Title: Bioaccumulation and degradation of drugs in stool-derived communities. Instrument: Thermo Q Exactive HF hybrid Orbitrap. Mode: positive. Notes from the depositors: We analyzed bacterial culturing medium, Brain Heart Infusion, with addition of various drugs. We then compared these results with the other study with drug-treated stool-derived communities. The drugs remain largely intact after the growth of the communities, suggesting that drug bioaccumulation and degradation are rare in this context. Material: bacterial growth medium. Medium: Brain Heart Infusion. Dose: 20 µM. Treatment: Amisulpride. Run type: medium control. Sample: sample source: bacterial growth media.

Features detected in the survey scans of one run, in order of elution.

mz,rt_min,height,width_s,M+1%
197.092,0.79,1.8e6,4,-
97.969,0.79,1.2e6,15,-
280.043,0.79,1.1e6,4,-
238.107,0.79,9.9e5,4,-
200.996,0.79,9.4e5,14,-
235.108,0.79,7.2e5,7,-
194.104,0.79,6.5e5,5,-
327.155,0.79,5.5e5,8,-
335.032,0.79,5.2e5,6,-
345.221,0.79,4.5e5,9,-
319.140,0.79,4.1e5,3,-
339.155,0.79,4.0e5,7,-
330.916,0.79,3.9e5,4,-
198.074,0.79,3.9e5,2,-
439.984,0.79,3.7e5,5,-
352.164,0.79,3.7e5,4,-
103.956,0.79,3.6e5,9,-
321.069,0.80,1.4e6,4,-
441.271,0.80,1.1e6,5,23
210.112,0.80,9.3e5,5,-
234.134,0.80,8.0e5,3,-
246.134,0.80,4.9e5,7,-
236.053,0.80,4.6e5,3,-
112.076,0.80,3.9e5,6,-
478.143,0.80,3.8e5,3,-
185.097,0.81,4.6e6,5,10
110.065,0.81,2.3e6,4,-
168.113,0.81,1.6e6,4,-
437.117,0.81,1.5e6,4,26
89.507,0.81,6.0e5,5,-
285.144,0.81,4.1e5,8,-
123.097,0.81,4.0e5,4,-
226.012,0.81,3.7e5,9,-
378.201,0.81,3.6e5,7,-
98.512,0.81,2.9e6,17,-
159.969,0.81,1.9e6,16,-
271.165,0.81,1.4e6,6,14
211.127,0.81,9.8e5,7,-
336.189,0.81,9.8e5,7,-
493.266,0.81,9.2e5,5,30
396.213,0.81,6.2e5,4,-
144.102,0.81,5.0e5,10,-
268.129,0.81,4.3e5,3,-
307.979,0.81,3.6e5,5,-
344.218,0.82,2.5e6,8,-
245.150,0.82,1.9e6,7,14
423.103,0.82,1.2e6,3,17
129.066,0.82,8.8e5,4,-
279.133,0.82,6.0e5,6,-
267.132,0.82,5.5e5,5,-
464.128,0.82,4.0e5,3,-
253.117,0.82,3.8e5,9,-
200.085,0.82,3.8e5,2,-
152.143,0.82,3.7e5,4,-
327.134,0.82,3.4e5,5,-
277.121,0.82,3.4e5,5,-
299.032,0.83,1.6e6,6,-
277.140,0.83,1.4e6,5,-
266.165,0.83,1.2e6,6,24
328.177,0.83,8.2e5,4,-
224.012,0.83,7.9e5,10,-
192.077,0.83,6.8e5,5,-
236.095,0.83,6.8e5,4,-
214.127,0.83,6.6e5,10,-
187.108,0.83,6.6e5,5,-
95.061,0.83,5.1e5,13,-
153.102,0.83,5.0e5,6,-
252.134,0.83,4.1e5,7,-
249.006,0.83,3.5e5,2,-
109.023,0.83,3.5e5,8,-
147.113,0.83,3.5e5,6,-
192.069,0.83,1.1e6,6,-
113.035,0.83,9.8e5,4,-
366.200,0.83,5.3e5,5,-
144.066,0.83,4.9e5,7,-
241.118,0.83,4.0e5,8,-
219.174,0.83,3.4e5,8,-
340.059,0.84,9.8e5,5,-
130.159,0.84,5.8e5,9,-
294.054,0.84,5.8e5,5,-
179.079,0.84,3.9e5,4,-
175.119,0.84,3.3e5,9,-
88.112,0.85,4.6e6,2,-
197.111,0.85,2.5e6,6,-
480.155,0.85,7.7e5,4,-
143.082,0.85,6.5e5,5,-
255.170,0.85,6.3e5,7,-
115.087,0.85,1.6e6,5,-
305.113,0.85,5.1e5,7,-
239.103,0.85,4.3e5,3,-
170.081,0.86,1.5e6,7,-
285.017,0.86,1.5e6,5,-
477.243,0.86,1.4e6,3,-
326.043,0.86,1.2e6,5,-
466.141,0.86,9.6e5,5,-
139.087,0.86,5.2e5,4,-
252.084,0.86,4.2e5,4,-
99.056,0.87,3.1e6,4,-
358.094,0.87,1.6e6,7,-
116.144,0.87,1.5e6,14,-
238.134,0.87,1.4e6,7,-
252.149,0.87,1.3e6,6,-
266.090,0.87,1.3e6,4,-
356.097,0.87,1.3e6,7,-
172.097,0.87,1.2e6,9,-
509.181,0.87,1.0e6,4,31
254.150,0.87,8.5e5,5,-
105.070,0.87,8.0e5,9,-
280.037,0.87,7.9e5,3,-
284.100,0.87,6.5e5,5,-
337.139,0.87,6.5e5,4,-
113.108,0.87,6.3e5,7,-
283.109,0.87,6.1e5,3,-
85.040,0.87,4.4e5,2,-
127.050,0.87,4.3e5,3,-
171.076,0.87,3.5e5,2,-
579.143,0.87,3.5e5,2,-
128.107,0.87,3.4e5,8,-
114.055,0.87,2.6e6,7,-
323.080,0.87,1.9e6,6,-
268.166,0.87,1.6e6,6,-
131.082,0.87,1.4e6,6,-
398.022,0.87,1.2e6,6,-
245.096,0.87,1.2e6,2,-
152.071,0.87,1.1e6,8,-
74.523,0.87,1.0e6,7,-
455.261,0.87,9.4e5,4,-
141.102,0.87,8.3e5,6,-
481.139,0.87,7.7e5,3,-
209.129,0.87,7.5e5,6,-
74.525,0.87,6.6e5,6,-
141.001,0.87,6.0e5,17,-
223.180,0.87,5.8e5,4,-
525.223,0.87,4.3e5,2,-
268.118,0.87,4.0e5,4,-
156.138,0.87,3.7e5,5,-
177.139,0.88,1.0e6,9,-
524.180,0.88,9.8e5,5,-
233.103,0.88,7.8e5,5,-
288.192,0.88,4.8e5,5,-
328.059,0.89,1.2e6,7,-
139.963,0.89,6.1e5,14,-
739.352,0.89,4.5e6,2,38
338.080,0.89,3.0e6,5,-
183.095,0.89,2.9e6,5,-
92.796,0.89,2.6e6,3,-
257.165,0.89,1.5e6,9,-
470.261,0.89,1.4e6,4,-
274.118,0.89,8.0e5,5,-
244.137,0.90,1.1e6,5,-
241.155,0.90,6.6e5,6,-
371.210,0.91,2.4e6,10,-
266.052,0.91,4.3e5,4,-
243.149,0.91,3.1e6,8,-
243.053,0.91,1.4e6,9,-
379.106,0.91,1.1e6,4,-
228.141,0.92,6.3e5,3,-
245.092,0.92,6.1e5,5,-
282.120,0.93,1.7e6,6,-
110.060,0.93,4.8e5,3,-
204.087,0.93,3.4e6,6,-
116.071,0.93,2.9e6,9,-
368.193,0.93,2.4e6,6,-
209.165,0.93,1.6e6,13,-
238.119,0.93,9.8e5,4,-
227.139,0.93,8.0e5,9,-
181.988,0.93,6.9e5,2,-
199.087,0.93,5.6e5,3,-
110.522,0.93,5.2e5,8,-
61.040,0.94,4.3e6,5,-
370.055,0.94,3.8e6,4,-
261.127,0.94,2.8e6,8,19
294.118,0.94,2.4e6,4,-
201.991,0.94,1.2e6,4,-
342.074,0.94,8.4e5,8,-
210.114,0.94,7.9e5,4,-
163.087,0.94,7.6e5,7,-
129.066,0.94,7.1e5,5,-
215.070,0.94,6.2e5,2,-
223.988,0.94,6.1e5,8,-
441.270,0.94,5.3e5,2,-
224.012,0.94,5.2e5,3,-
249.144,0.94,5.0e5,4,-
79.009,0.94,3.8e5,4,-
226.069,0.95,1.9e6,5,-
249.135,0.95,6.5e5,8,-
168.066,0.95,6.1e5,2,-
84.045,0.95,5.9e5,2,-
516.164,0.95,5.2e5,3,-
200.139,0.95,4.0e5,4,-
74.097,0.96,4.8e6,17,-
182.081,0.96,2.4e6,8,-
371.205,0.96,1.4e6,9,-
192.088,0.96,7.6e5,4,-
483.243,0.96,7.4e5,2,-
285.017,0.96,6.5e5,3,-
89.060,0.96,5.5e5,5,-
140.996,0.96,4.7e5,3,-
100.112,0.96,3.5e5,3,-
204.123,0.96,3.0e6,5,-
